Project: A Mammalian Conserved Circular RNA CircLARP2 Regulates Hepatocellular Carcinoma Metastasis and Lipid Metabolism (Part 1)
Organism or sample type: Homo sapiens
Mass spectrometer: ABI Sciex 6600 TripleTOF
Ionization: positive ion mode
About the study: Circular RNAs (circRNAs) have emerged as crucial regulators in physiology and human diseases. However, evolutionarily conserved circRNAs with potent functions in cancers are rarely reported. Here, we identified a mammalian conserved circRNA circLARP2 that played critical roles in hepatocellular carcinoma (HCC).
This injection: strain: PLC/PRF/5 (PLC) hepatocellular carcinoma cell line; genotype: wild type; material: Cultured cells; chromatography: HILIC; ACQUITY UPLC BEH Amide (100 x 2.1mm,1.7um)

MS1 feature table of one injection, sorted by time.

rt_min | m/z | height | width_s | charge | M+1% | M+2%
9.14 | 1485.1299 | 8.5e6 | 11 | 1 | 77 | -
9.14 | 1474.1367 | 6.7e6 | 6 | - | - | -
9.16 | 676.5259 | 1.7e7 | 9 | 1 | 46 | -
9.16 | 1429.1249 | 8.6e6 | 5 | 1 | 51 | -
9.16 | 752.5561 | 7.3e6 | 9 | - | - | -
9.16 | 741.5269 | 6.6e6 | 13 | - | - | -
9.16 | 887.5604 | 5.9e6 | 9 | - | - | -
9.17 | 628.5356 | 1.6e7 | 11 | - | - | -
9.17 | 1433.0979 | 6.1e6 | 7 | - | - | -
9.17 | 226.1197 | 5.3e6 | 10 | - | - | -
9.19 | 1591.1372 | 2.7e6 | 9 | - | - | -
9.20 | 1513.0983 | 2.3e7 | 6 | - | - | -
9.20 | 1493.1397 | 4.1e6 | 4 | - | - | -
9.21 | 1471.0907 | 9.2e6 | 8 | - | - | -
9.21 | 1462.0781 | 5.2e6 | 6 | 1 | 106 | -
9.21 | 369.3509 | 3.7e6 | 10 | - | - | -
9.23 | 778.5718 | 2.8e7 | 8 | 1 | 46 | -
9.23 | 740.5196 | 7.3e6 | 10 | - | - | -
9.23 | 1664.1578 | 5.5e6 | 7 | 1 | 125 | -
9.24 | 863.6272 | 2.6e7 | 7 | - | - | -
9.24 | 715.5452 | 5.8e6 | 10 | - | - | -
9.24 | 846.6169 | 4.7e6 | 6 | - | - | -
9.24 | 1425.0704 | 4.1e6 | 4 | - | - | -
9.25 | 264.2680 | 1.2e7 | 7 | - | - | -
9.25 | 785.5773 | 8.7e6 | 5 | - | - | -
9.25 | 1452.0857 | 3.9e6 | 5 | - | - | -
9.27 | 1488.0943 | 1.3e7 | 6 | 1 | 91 | -
9.27 | 854.5680 | 1.1e7 | 7 | 1 | 57 | -
9.27 | 1496.0999 | 8.4e6 | 5 | 1 | 116 | -
9.27 | 884.6060 | 8.1e6 | 7 | - | - | -
9.27 | 1450.0808 | 5.6e6 | 7 | - | - | -
9.27 | 502.4972 | 5.0e6 | 6 | - | - | -
9.28 | 1564.1290 | 2.0e7 | 5 | 1 | 93 | 55
9.28 | 584.5605 | 8.4e6 | 5 | - | - | -
9.28 | 864.6299 | 8.3e6 | 6 | - | - | -
9.28 | 721.5838 | 7.9e6 | 7 | 1 | 42 | -
9.28 | 702.5064 | 7.0e6 | 7 | - | - | -
9.29 | 844.6118 | 2.8e7 | 8 | 1 | 57 | -
9.29 | 804.5864 | 1.8e7 | 5 | 1 | 58 | -
9.29 | 752.5204 | 7.3e6 | 6 | - | - | -
9.29 | 1472.0938 | 4.2e6 | 3 | - | - | -
9.29 | 217.9476 | 3.8e6 | 19 | - | - | -
9.29 | 816.5877 | 2.9e6 | 4 | - | - | -
9.31 | 740.5572 | 2.0e7 | 5 | 1 | 45 | -
9.31 | 702.5407 | 1.9e7 | 7 | - | - | -
9.31 | 690.5389 | 9.3e6 | 5 | 1 | 46 | -
9.31 | 1476.0932 | 9.2e6 | 5 | 1 | 60 | -
9.31 | 615.5325 | 7.7e6 | 6 | - | - | -
9.31 | 1522.1169 | 6.9e6 | 4 | - | - | -
9.32 | 698.5540 | 1.0e7 | 7 | - | - | -
9.32 | 863.5596 | 1.0e7 | 10 | 1 | 51 | -
9.32 | 1569.0911 | 6.2e6 | 5 | - | - | -
9.32 | 1502.1129 | 5.7e6 | 6 | - | - | -
9.33 | 1499.1216 | 1.2e7 | 6 | 1 | 45 | -
9.33 | 880.5870 | 1.2e7 | 7 | 1 | 62 | -
9.33 | 1595.1060 | 4.5e6 | 4 | 1 | 143 | -
9.34 | 752.5573 | 9.0e6 | 7 | 1 | 49 | -
9.34 | 1498.1136 | 7.8e6 | 9 | - | - | -
9.37 | 1619.1078 | 2.0e7 | 6 | 1 | 106 | 55
9.39 | 932.6172 | 6.5e6 | 7 | - | - | -
9.41 | 341.3041 | 6.8e6 | 9 | - | - | -
9.43 | 1645.1166 | 4.8e6 | 3 | - | - | -
9.44 | 1496.0668 | 1.9e7 | 6 | 1 | 92 | 45
9.44 | 653.5495 | 1.3e7 | 7 | 1 | 45 | -
9.44 | 492.4762 | 1.3e7 | 6 | - | - | -
9.44 | 1564.1261 | 9.1e6 | 5 | - | - | -
9.48 | 1590.1472 | 7.9e6 | 6 | 1 | 82 | -
9.48 | 858.5977 | 6.1e6 | 27 | - | - | -
9.49 | 704.5544 | 2.6e7 | 15 | 1 | 50 | -
9.49 | 820.5821 | 2.2e7 | 9 | - | - | -
9.49 | 1524.0924 | 1.2e7 | 6 | - | - | -
9.49 | 812.5943 | 5.2e6 | 7 | - | - | -
9.49 | 1572.0995 | 3.9e6 | 4 | - | - | -
9.50 | 779.5759 | 5.9e6 | 12 | - | - | -
9.52 | 1480.0716 | 1.4e7 | 5 | 1 | 84 | 48
9.52 | 757.5557 | 2.7e6 | 6 | - | - | -
9.53 | 742.5723 | 1.5e7 | 8 | - | - | -
9.53 | 1454.0555 | 6.3e6 | 5 | - | - | -
9.53 | 339.2883 | 3.1e6 | 7 | - | - | -
9.54 | 821.5866 | 1.2e7 | 9 | - | - | -
9.54 | 581.4916 | 1.2e7 | 6 | 1 | 46 | -
9.54 | 1616.1618 | 7.5e6 | 6 | 1 | 70 | -
9.54 | 359.2570 | 5.2e6 | 4 | - | - | -
9.54 | 745.5549 | 4.3e6 | 4 | - | - | -
9.54 | 364.2603 | 4.2e6 | 6 | - | - | -
9.57 | 1598.1467 | 1.2e7 | 4 | 1 | 72 | -
9.57 | 754.5725 | 1.1e7 | 6 | 1 | 45 | -
9.57 | 1592.1582 | 7.7e6 | 12 | 1 | 101 | -
9.57 | 714.5410 | 2.1e7 | 6 | 1 | 47 | -
9.57 | 664.4892 | 6.1e6 | 6 | - | - | -
9.57 | 1453.1004 | 6.0e6 | 7 | - | - | -
9.57 | 523.4710 | 4.7e6 | 5 | - | - | -
9.60 | 788.5422 | 2.1e7 | 21 | 1 | 52 | -
9.60 | 1580.1428 | 1.5e7 | 7 | 1 | 76 | 48
9.60 | 780.5882 | 1.2e7 | 13 | 1 | 41 | -
9.60 | 718.5921 | 6.5e6 | 3 | - | - | -
9.61 | 518.4922 | 2.1e7 | 7 | 1 | 41 | -
9.61 | 736.5846 | 1.2e7 | 11 | 1 | 60 | -
9.61 | 812.5495 | 9.4e6 | 8 | 1 | 60 | -
9.61 | 1452.0973 | 5.4e6 | 7 | - | - | -
